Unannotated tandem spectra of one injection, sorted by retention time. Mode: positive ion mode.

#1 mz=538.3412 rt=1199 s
<mz>89.0595 133.0866 309.2792 310.2827 538.3400</mz>
<RelativeIntensity>1 1 7 2 100</RelativeIntensity>

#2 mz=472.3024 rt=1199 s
<mz>89.0598 133.0860 177.1123 309.2797 310.2831 472.3011</mz>
<RelativeIntensity>2 1 1 5 1 100</RelativeIntensity>

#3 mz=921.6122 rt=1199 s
<mz>639.3558 711.3752 921.6116</mz>
<RelativeIntensity>2 1 100</RelativeIntensity>

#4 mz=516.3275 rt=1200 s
<mz>89.0603 133.0861 309.2797 310.2831 516.3270</mz>
<RelativeIntensity>1 1 7 2 100</RelativeIntensity>

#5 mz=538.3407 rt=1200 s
<mz>89.0597 133.0863 309.2793 310.2820 538.3404</mz>
<RelativeIntensity>1 1 7 2 100</RelativeIntensity>

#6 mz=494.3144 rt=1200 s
<mz>89.0594 133.0862 309.2791 310.2827 494.3139</mz>
<RelativeIntensity>1 1 5 1 100</RelativeIntensity>

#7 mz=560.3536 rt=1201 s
<mz>89.0600 133.0855 166.0901 309.2793 310.2820 494.3132 560.3527</mz>
<RelativeIntensity>1 1 1 6 2 1 100</RelativeIntensity>

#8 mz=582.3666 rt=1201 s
<mz>89.0599 133.0857 166.0890 309.2789 310.2826 516.3275 516.8279 582.3655</mz>
<RelativeIntensity>1 1 1 5 2 1 1 100</RelativeIntensity>

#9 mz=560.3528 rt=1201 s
<mz>89.0598 133.0861 166.0901 309.2794 310.2833 494.3155 494.8158 560.3525</mz>
<RelativeIntensity>1 1 1 7 2 1 1 100</RelativeIntensity>

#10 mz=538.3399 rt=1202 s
<mz>89.0597 133.0860 309.2792 310.2827 538.3393</mz>
<RelativeIntensity>1 1 6 2 100</RelativeIntensity>

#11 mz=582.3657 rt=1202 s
<mz>89.0597 133.0861 166.0897 309.2794 310.2821 516.3269 516.8285 582.3660</mz>
<RelativeIntensity>1 1 1 5 2 2 1 100</RelativeIntensity>

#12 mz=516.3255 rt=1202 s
<mz>89.0596 133.0854 309.2795 310.2830 516.3270</mz>
<RelativeIntensity>1 1 6 1 100</RelativeIntensity>

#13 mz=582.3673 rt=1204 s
<mz>89.0597 309.2787 310.2830 516.3292 516.8281 582.3659</mz>
<RelativeIntensity>1 6 2 1 1 100</RelativeIntensity>

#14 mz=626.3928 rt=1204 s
<mz>290.2466 309.2788 356.2238 374.2338 375.2343 560.3517 560.8528 606.4516 607.4573 624.4609 626.3917</mz>
<RelativeIntensity>4 5 4 15 3 5 4 11 7 26 100</RelativeIntensity>

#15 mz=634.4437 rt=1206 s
<mz>90.9765 226.9518 309.2797 632.3909 632.8945 634.4437</mz>
<RelativeIntensity>5 22 6 9 6 100</RelativeIntensity>

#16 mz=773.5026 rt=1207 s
<mz>86.0965 90.9771 124.9999 182.0569 184.0734 226.9511 240.1002 535.4706 545.4567 546.4590 635.4532 773.5015</mz>
<RelativeIntensity>9 5 6 7 64 6 7 5 6 13 5 100</RelativeIntensity>

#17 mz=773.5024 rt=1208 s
<mz>86.0963 124.9996 182.0576 184.0741 226.9531 240.1005 535.4738 546.4626 635.4472 771.5186 773.5026</mz>
<RelativeIntensity>6 9 11 65 7 9 8 11 5 7 100</RelativeIntensity>

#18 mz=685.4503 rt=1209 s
<mz>164.0079 545.4545 646.4449 685.4495</mz>
<RelativeIntensity>10 9 5 100</RelativeIntensity>

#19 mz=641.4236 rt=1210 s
<mz>306.2401 374.2330 622.4478 641.4229</mz>
<RelativeIntensity>11 5 7 100</RelativeIntensity>

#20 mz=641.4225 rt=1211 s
<mz>215.1281 306.2412 641.4224</mz>
<RelativeIntensity>3 5 100</RelativeIntensity>

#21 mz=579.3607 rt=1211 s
<mz>309.2781 579.3605</mz>
<RelativeIntensity>6 100</RelativeIntensity>

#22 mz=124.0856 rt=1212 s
<mz>83.0600 106.0652 122.0963 124.0869</mz>
<RelativeIntensity>5 4 36 100</RelativeIntensity>

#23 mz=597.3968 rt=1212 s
<mz>215.1265 309.2787 597.3963</mz>
<RelativeIntensity>4 6 100</RelativeIntensity>

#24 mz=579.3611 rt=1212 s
<mz>215.1282 309.2795 310.2811 579.3605</mz>
<RelativeIntensity>2 4 1 100</RelativeIntensity>

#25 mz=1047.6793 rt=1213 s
<mz>309.2788 634.4439 646.4460 765.4197 859.5685 1045.6617 1047.6775</mz>
<RelativeIntensity>2 2 2 3 2 2 100</RelativeIntensity>

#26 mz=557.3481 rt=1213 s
<mz>215.1284 309.2774 555.3734 557.3469</mz>
<RelativeIntensity>2 6 2 100</RelativeIntensity>

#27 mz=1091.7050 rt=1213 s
<mz>646.4443 809.4468 903.5978 1089.6907 1091.7034</mz>
<RelativeIntensity>2 4 3 2 100</RelativeIntensity>

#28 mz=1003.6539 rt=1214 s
<mz>87.0443 309.2785 1001.6365 1003.6530</mz>
<RelativeIntensity>1 3 3 100</RelativeIntensity>

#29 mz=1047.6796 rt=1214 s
<mz>309.2798 765.4261 766.4280 859.5716 1045.6610 1047.6785</mz>
<RelativeIntensity>2 2 1 1 2 100</RelativeIntensity>

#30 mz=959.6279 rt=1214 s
<mz>309.2795 957.6140 959.6270</mz>
<RelativeIntensity>4 2 100</RelativeIntensity>

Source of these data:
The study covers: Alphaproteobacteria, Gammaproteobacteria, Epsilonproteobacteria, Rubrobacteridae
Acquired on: maXis
Sample: material: bacterial cells; extract: acetone extract of biomass; method: C18 reversed phase, positive ESI, maXis QToF
Study: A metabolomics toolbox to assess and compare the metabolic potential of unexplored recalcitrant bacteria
